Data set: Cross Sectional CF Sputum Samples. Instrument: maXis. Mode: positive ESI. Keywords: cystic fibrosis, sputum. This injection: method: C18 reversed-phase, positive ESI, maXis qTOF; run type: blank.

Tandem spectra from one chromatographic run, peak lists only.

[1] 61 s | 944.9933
[944.998,100.0]
[132.981,53.5]
[646.584,41.9]
[402.993,40.3]
[644.795,39.5]
[484.780,38.8]
[909.969,34.9]
[703.671,34.1]
[729.999,34.1]
[910.947,33.3]

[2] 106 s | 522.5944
[522.600,100.0]
[184.075,37.4]
[337.154,15.3]
[205.097,14.4]
[50.908,12.3]
[341.293,12.3]
[357.141,12.0]
[506.365,11.4]
[176.064,11.2]
[237.020,11.2]

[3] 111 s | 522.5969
[522.595,100.0]
[341.306,19.9]
[184.070,13.9]
[184.018,12.0]
[445.056,11.6]
[156.984,10.9]
[333.205,10.5]
[433.813,10.0]
[450.242,10.0]
[449.255,9.8]

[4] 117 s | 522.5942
[522.594,100.0]
[271.312,10.8]
[314.275,8.7]
[270.310,7.6]
[168.018,7.4]
[87.976,6.6]
[465.229,6.5]
[490.328,6.3]
[184.077,6.2]
[377.332,5.8]

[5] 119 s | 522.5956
[522.596,100.0]
[184.076,14.5]
[271.323,9.4]
[270.315,9.3]
[134.017,6.7]
[248.093,5.5]
[99.119,5.4]
[341.301,5.4]
[312.730,5.4]
[381.332,5.3]

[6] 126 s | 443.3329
[443.333,100.0]
[287.160,18.0]
[121.900,14.4]
[189.103,13.7]
[195.023,13.5]
[340.201,13.2]
[163.148,13.0]
[147.009,12.8]
[251.112,10.2]
[427.305,10.2]

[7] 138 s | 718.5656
[184.074,100.0]
[185.070,14.8]
[186.086,11.7]
[480.322,9.9]
[317.129,9.8]
[184.118,9.5]
[97.064,8.8]
[89.059,8.7]
[307.298,8.1]
[226.953,8.0]

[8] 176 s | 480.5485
[480.548,100.0]
[213.015,8.6]
[337.110,8.6]
[172.112,8.5]
[195.966,8.0]
[176.067,7.5]
[243.292,7.5]
[206.038,7.3]
[295.059,7.1]
[171.932,6.8]

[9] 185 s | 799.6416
[184.072,100.0]
[185.081,13.5]
[173.154,10.7]
[292.952,9.1]
[796.508,9.1]
[471.713,8.9]
[596.437,8.4]
[340.293,7.9]
[649.525,7.8]
[797.632,7.7]

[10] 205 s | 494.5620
[494.564,100.0]
[185.910,8.0]
[90.975,7.7]
[210.052,7.3]
[211.047,7.2]
[177.111,6.5]
[80.952,6.3]
[286.032,6.3]
[492.561,6.2]
[241.111,6.1]

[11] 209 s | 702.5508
[184.074,100.0]
[216.919,18.6]
[337.269,17.4]
[226.951,17.2]
[338.277,16.3]
[342.868,15.2]
[339.291,14.6]
[276.865,12.7]
[208.901,11.5]
[186.081,11.2]

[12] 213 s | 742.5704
[184.073,100.0]
[603.557,12.0]
[109.118,9.2]
[683.476,9.2]
[200.948,9.0]
[226.947,9.0]
[206.923,8.9]
[146.985,8.8]
[158.966,8.8]
[352.214,8.5]

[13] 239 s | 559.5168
[559.516,100.0]
[176.062,14.2]
[200.948,11.6]
[147.011,8.6]
[285.072,8.5]
[446.702,8.5]
[170.792,8.3]
[191.016,8.3]
[484.982,8.3]
[133.086,8.0]

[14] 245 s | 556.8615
[554.344,100.0]
[96.923,97.4]
[217.929,88.1]
[281.041,88.1]
[357.077,86.9]
[90.979,85.5]
[242.855,85.5]
[383.314,85.5]
[283.175,81.6]
[223.950,80.3]
